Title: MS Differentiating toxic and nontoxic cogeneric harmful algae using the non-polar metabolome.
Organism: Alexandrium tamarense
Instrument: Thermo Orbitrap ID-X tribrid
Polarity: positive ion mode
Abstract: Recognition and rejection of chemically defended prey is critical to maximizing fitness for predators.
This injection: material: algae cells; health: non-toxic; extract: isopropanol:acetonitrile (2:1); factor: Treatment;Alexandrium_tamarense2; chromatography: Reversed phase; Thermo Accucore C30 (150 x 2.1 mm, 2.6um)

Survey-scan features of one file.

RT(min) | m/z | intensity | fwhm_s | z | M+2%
9.50 | 1147.058 | 6.9e5 | 4 | 1 | 40
9.50 | 1187.089 | 5.7e5 | 3 | 1 | 38
9.50 | 935.884 | 5.6e5 | 2 | 1 | -
9.51 | 1076.979 | 4.9e6 | 4 | 1 | 30
9.51 | 806.796 | 3.7e6 | 3 | 1 | 18
9.51 | 1048.948 | 1.7e6 | 3 | 1 | -
9.51 | 1034.927 | 1.3e6 | 3 | 1 | 28
9.51 | 938.854 | 9.5e5 | 3 | 1 | -
9.51 | 962.911 | 7.7e5 | 3 | 1 | -
9.51 | 1173.073 | 7.5e5 | 4 | 1 | 24
9.51 | 1107.950 | 6.8e5 | 4 | 1 | -
9.51 | 1040.958 | 6.5e5 | 3 | 1 | -
9.51 | 1081.935 | 5.9e5 | 5 | 1 | 39
9.52 | 950.911 | 2.5e6 | 3 | 1 | 25
9.52 | 964.927 | 2.0e6 | 3 | 1 | 22
9.52 | 885.789 | 6.0e5 | 3 | 1 | 15
9.53 | 1319.234 | 4.7e6 | 3 | 1 | 48
9.53 | 1074.964 | 1.0e6 | 4 | 1 | -
9.54 | 982.880 | 4.6e6 | 7 | 1 | 22
9.54 | 1129.010 | 3.1e6 | 4 | 1 | 34
9.54 | 1359.266 | 1.7e6 | 3 | 1 | 58
9.54 | 1307.235 | 9.6e5 | 3 | 1 | 50
9.54 | 1002.943 | 8.8e5 | 4 | 1 | -
9.54 | 1421.282 | 8.7e5 | 3 | 1 | 64
9.54 | 708.666 | 5.7e5 | 3 | 1 | -
9.54 | 770.681 | 3.1e6 | 3 | 1 | 16
9.54 | 1179.023 | 2.5e6 | 6 | 1 | 43
9.54 | 369.352 | 1.8e6 | 4 | 1 | -
9.54 | 279.159 | 1.5e6 | 145 | 1 | -
9.54 | 668.634 | 1.0e6 | 3 | 1 | -
9.54 | 1016.958 | 6.1e5 | 5 | 1 | 28
9.55 | 836.728 | 4.5e6 | 3 | 1 | 18
9.55 | 1100.979 | 4.3e6 | 3 | 1 | -
9.55 | 1293.219 | 3.3e6 | 3 | 1 | 42
9.55 | 371.316 | 2.0e6 | 25 | - | -
9.55 | 1333.250 | 9.8e5 | 3 | 1 | 49
9.55 | 1205.041 | 8.5e5 | 5 | 1 | 39
9.56 | 1267.203 | 1.5e6 | 3 | 1 | 48
9.56 | 338.342 | 9.0e5 | 136 | - | -
9.56 | 1171.058 | 7.7e5 | 3 | 1 | -
9.56 | 1892.791 | 6.1e5 | 3 | 1 | 25
9.57 | 984.896 | 2.5e6 | 3 | 1 | 17
9.58 | 1028.958 | 4.3e6 | 3 | 1 | 27
9.58 | 1078.974 | 3.7e6 | 3 | 1 | 29
9.58 | 1092.989 | 2.3e6 | 4 | 1 | 34
9.58 | 968.900 | 7.9e5 | 3 | 1 | 29
9.58 | 1105.993 | 7.3e5 | 3 | 1 | -
9.58 | 1119.005 | 7.0e5 | 3 | 1 | 38
9.59 | 1042.974 | 2.4e6 | 4 | 1 | 31
9.59 | 1013.851 | 2.0e6 | 3 | 1 | 30
9.59 | 963.835 | 1.5e6 | 4 | 1 | 20
9.60 | 892.869 | 2.5e6 | 3 | 1 | 22
9.60 | 1060.927 | 9.1e5 | 3 | 1 | 29
9.61 | 908.901 | 1.2e6 | 3 | 1 | 22
9.61 | 922.917 | 1.1e6 | 3 | 1 | 23
9.61 | 843.778 | 7.5e5 | 3 | 1 | 14
9.61 | 1154.013 | 6.4e5 | 8 | - | -
9.62 | 1175.089 | 7.7e5 | 4 | 1 | 31
9.63 | 1131.026 | 5.0e6 | 3 | 1 | 29
9.63 | 1105.010 | 4.3e6 | 4 | 1 | 28
9.63 | 1076.979 | 2.6e6 | 3 | 1 | 24
9.63 | 1215.120 | 6.0e5 | 4 | 1 | 36
9.64 | 886.838 | 3.2e6 | 3 | 1 | 22
9.64 | 1050.964 | 1.0e6 | 3 | 1 | 33
9.64 | 1201.104 | 7.8e5 | 3 | 1 | 39
9.64 | 1084.984 | 7.7e5 | 3 | 1 | 28
9.64 | 1135.981 | 7.2e5 | 3 | 1 | -
9.65 | 1102.995 | 1.3e6 | 4 | - | -
9.66 | 1004.958 | 3.7e6 | 4 | 1 | 28
9.66 | 1018.974 | 2.6e6 | 4 | 1 | 30
9.66 | 939.835 | 2.2e6 | 3 | 1 | 21
9.66 | 1233.088 | 5.7e5 | 3 | 1 | 45
9.67 | 978.942 | 1.2e6 | 4 | 1 | 28
9.67 | 992.958 | 8.8e5 | 4 | 1 | 27
9.67 | 994.916 | 7.2e5 | 4 | 1 | -
9.67 | 913.820 | 6.5e5 | 3 | 1 | 22
9.68 | 1241.021 | 1.7e6 | 3 | 1 | 52
9.68 | 1030.974 | 9.6e5 | 4 | 1 | 38
9.68 | 1044.989 | 8.8e5 | 3 | 1 | 28
9.68 | 1111.000 | 7.3e5 | 4 | 1 | 36
9.68 | 965.851 | 7.1e5 | 4 | 1 | 23
9.71 | 1403.328 | 4.0e6 | 3 | 1 | 58
9.71 | 986.911 | 9.4e5 | 6 | 1 | -
9.71 | 942.828 | 5.6e5 | 4 | 1 | 19
9.72 | 996.932 | 3.6e6 | 3 | 1 | 25
9.72 | 1386.301 | 6.4e5 | 3 | 1 | 37
9.73 | 1036.927 | 1.1e6 | 4 | 1 | 24
9.74 | 1377.313 | 2.6e6 | 3 | 1 | 50
9.74 | 1088.958 | 1.8e6 | 3 | 1 | 31
9.74 | 1360.286 | 6.5e5 | 3 | 1 | 55
9.75 | 1133.042 | 2.1e6 | 4 | 1 | 33
9.75 | 920.901 | 1.0e6 | 4 | 1 | 19
9.75 | 464.373 | 6.2e5 | 145 | - | -
9.76 | 866.854 | 3.3e6 | 4 | 1 | 16
9.76 | 1105.011 | 2.0e6 | 3 | 1 | 31
9.76 | 1334.271 | 1.4e6 | 3 | 1 | 54
9.76 | 1351.297 | 1.1e6 | 3 | 1 | 55
9.76 | 936.932 | 6.3e5 | 4 | 1 | 19
9.78 | 1090.989 | 1.1e6 | 3 | 1 | 31
9.78 | 1261.120 | 9.2e5 | 4 | 1 | 52
9.78 | 1078.995 | 5.6e5 | 4 | 1 | 23
9.79 | 988.927 | 1.6e6 | 4 | 1 | 15
9.80 | 1032.989 | 4.7e6 | 3 | 1 | 24
9.80 | 1047.005 | 3.4e6 | 4 | 1 | 28
9.80 | 967.866 | 3.0e6 | 4 | 1 | 26
9.81 | 936.896 | 4.3e6 | 4 | 1 | 21
9.81 | 1006.974 | 6.1e5 | 3 | 1 | 21
9.84 | 922.786 | 1.8e6 | 2 | 1 | -
9.84 | 822.755 | 1.3e6 | 2 | 1 | -
9.84 | 868.739 | 1.2e6 | 3 | 1 | -
9.84 | 894.755 | 1.2e6 | 3 | - | -
9.84 | 848.771 | 1.2e6 | 3 | 1 | -
9.84 | 876.802 | 1.1e6 | 3 | 1 | 15
9.84 | 968.770 | 1.1e6 | 3 | - | -
9.84 | 850.786 | 1.1e6 | 2 | 1 | -
9.84 | 896.770 | 9.7e5 | 4 | - | -
9.84 | 918.755 | 9.1e5 | 3 | - | -
9.84 | 872.771 | 6.4e5 | 4 | - | -
9.91 | 1189.098 | 6.7e5 | 4 | 1 | 41
9.95 | 990.942 | 1.1e6 | 3 | 1 | 24
9.96 | 964.927 | 5.7e5 | 4 | 1 | 23
10.08 | 922.916 | 8.8e5 | 4 | 1 | 22
10.18 | 1301.166 | 1.2e6 | 4 | 1 | 47
10.89 | 1269.234 | 8.2e5 | 4 | 1 | 49
10.98 | 492.405 | 4.7e6 | 146 | - | -
11.16 | 493.408 | 1.5e6 | 146 | - | -
11.17 | 479.392 | 3.0e6 | 158 | - | -
11.30 | 922.786 | 6.1e5 | 2 | 1 | -
11.70 | 393.297 | 7.1e5 | 86 | 1 | -
11.71 | 413.266 | 4.3e6 | 102 | 1 | -
11.71 | 301.141 | 2.0e6 | 94 | 1 | -
11.75 | 814.619 | 3.8e6 | 2 | 1 | 15
11.75 | 800.604 | 3.7e6 | 2 | 1 | 13
11.75 | 922.786 | 2.0e6 | 2 | 1 | -
11.75 | 822.755 | 1.6e6 | 2 | 1 | 14
11.75 | 868.739 | 1.5e6 | 3 | 1 | -
11.75 | 876.802 | 1.4e6 | 2 | 1 | 12
11.75 | 968.770 | 1.3e6 | 3 | 1 | -
11.75 | 848.770 | 1.2e6 | 3 | 1 | -
11.75 | 918.755 | 1.2e6 | 2 | 1 | -
11.75 | 894.755 | 1.2e6 | 2 | 1 | -
11.75 | 850.786 | 1.2e6 | 3 | 1 | 12
11.75 | 896.770 | 1.0e6 | 3 | 1 | -
11.75 | 658.541 | 8.4e5 | 2 | 1 | -
11.75 | 872.771 | 6.9e5 | 4 | - | -
11.75 | 912.729 | 6.8e5 | 3 | 1 | 63
11.75 | 786.588 | 6.8e5 | 2 | - | -
11.75 | 846.755 | 6.7e5 | 3 | 1 | -
11.75 | 888.708 | 6.1e5 | 4 | - | -
11.75 | 890.724 | 6.1e5 | 3 | 1 | -
11.75 | 818.724 | 6.0e5 | 3 | 1 | -
11.75 | 794.724 | 5.9e5 | 3 | 1 | -
11.75 | 926.744 | 5.8e5 | 3 | 1 | 36
11.75 | 772.573 | 5.6e5 | 3 | 1 | -
11.77 | 226.951 | 2.4e6 | 6 | 1 | 2
11.77 | 430.914 | 2.1e6 | 7 | 1 | -
11.77 | 566.889 | 1.7e6 | 7 | - | -
11.77 | 498.901 | 1.5e6 | 7 | 1 | -
11.77 | 702.864 | 1.3e6 | 7 | 1 | -
11.77 | 770.851 | 1.2e6 | 7 | - | -
11.77 | 362.926 | 1.2e6 | 7 | - | -
11.77 | 634.876 | 1.1e6 | 6 | 1 | -
11.77 | 838.838 | 9.8e5 | 7 | 1 | -
11.77 | 974.813 | 9.5e5 | 5 | 1 | 6
11.77 | 906.826 | 9.1e5 | 6 | - | -
11.77 | 1110.788 | 5.9e5 | 4 | 1 | -
11.77 | 158.964 | 5.8e5 | 6 | - | -
11.77 | 1042.801 | 5.8e5 | 6 | 1 | 8
11.92 | 800.604 | 9.5e5 | 3 | 1 | 15
